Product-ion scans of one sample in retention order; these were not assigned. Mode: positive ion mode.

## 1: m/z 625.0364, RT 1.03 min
475.9939 | 2; 477.9895 | 4; 540.0059 | 10; 558.0168 | 4; 622.0292 | 100; 623.0320 | 17

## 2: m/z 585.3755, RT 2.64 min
84.0840 | 4; 102.0921 | 36; 123.1185 | 5; 128.1055 | 5; 129.1055 | 4; 145.0500 | 4; 202.1079 | 37; 203.1137 | 5; 228.1210 | 4; 284.1858 | 14; 302.1943 | 6; 385.2750 | 6; 402.2150 | 5; 558.0191 | 10; 585.3758 | 100

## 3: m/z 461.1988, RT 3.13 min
84.0805 | 3; 86.0979 | 5; 120.0826 | 3; 129.1006 | 4; 139.1115 | 4; 459.1859 | 25; 461.2005 | 100

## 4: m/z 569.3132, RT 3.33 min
72.0810 | 6; 81.0347 | 5; 86.0968 | 8; 129.1040 | 13; 136.0763 | 9; 155.0724 | 15; 195.0879 | 5; 566.3330 | 6; 567.3026 | 6; 569.3141 | 100

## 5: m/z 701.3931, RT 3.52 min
86.0977 | 3; 129.1011 | 5; 622.0209 | 2; 644.0073 | 8; 701.3954 | 100

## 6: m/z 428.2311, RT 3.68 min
89.0608 | 14; 133.0860 | 19; 177.1132 | 19; 251.0777 | 7; 403.2080 | 8; 425.2226 | 25; 425.7257 | 23; 426.2292 | 13; 428.2320 | 100

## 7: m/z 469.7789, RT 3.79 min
89.0614 | 80; 133.0869 | 100; 238.0867 | 78

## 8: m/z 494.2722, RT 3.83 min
89.0584 | 6; 133.0863 | 8; 367.0343 | 5; 385.0522 | 9; 491.2404 | 8; 491.2663 | 9; 492.2596 | 7; 494.2721 | 100

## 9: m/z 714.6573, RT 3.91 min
70.0661 | 14; 84.0462 | 18; 84.0824 | 30; 86.0981 | 34; 101.0724 | 12; 102.0564 | 20; 104.0548 | 24; 110.0724 | 17; 120.0827 | 18; 129.1045 | 100; 136.0778 | 35; 149.0764 | 22; 157.0995 | 13; 181.1003 | 9; 186.1255 | 18; 187.1469 | 39; 197.1317 | 13; 201.1257 | 16; 203.0700 | 10; 214.1592 | 12; 215.1424 | 17; 233.1684 | 9; 240.1384 | 11; 242.1529 | 9; 243.0834 | 11; 260.1099 | 56; 261.1113 | 9; 261.1625 | 9; 300.1230 | 17; 304.1170 | 13; 373.1966 | 19; 401.1748 | 11; 442.3018 | 10; 510.8324 | 13; 661.4167 | 22; 661.9146 | 12

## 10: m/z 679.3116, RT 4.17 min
110.0719 | 5; 120.0798 | 3; 622.0311 | 3; 679.3177 | 100

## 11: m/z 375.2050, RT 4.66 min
121.0503 | 2; 134.0596 | 3; 135.0659 | 11; 313.2051 | 2; 314.2067 | 2; 331.2209 | 4; 373.1884 | 9; 375.2051 | 100

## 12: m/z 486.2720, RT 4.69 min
428.8558 | 6; 484.2571 | 7; 486.2734 | 100

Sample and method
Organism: Mus musculus
Mass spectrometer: impact
Preparation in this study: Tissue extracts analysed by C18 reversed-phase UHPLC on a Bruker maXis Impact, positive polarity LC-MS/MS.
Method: C18 RP-UHPLC positive maXis Impact
Material: uterus
Accession: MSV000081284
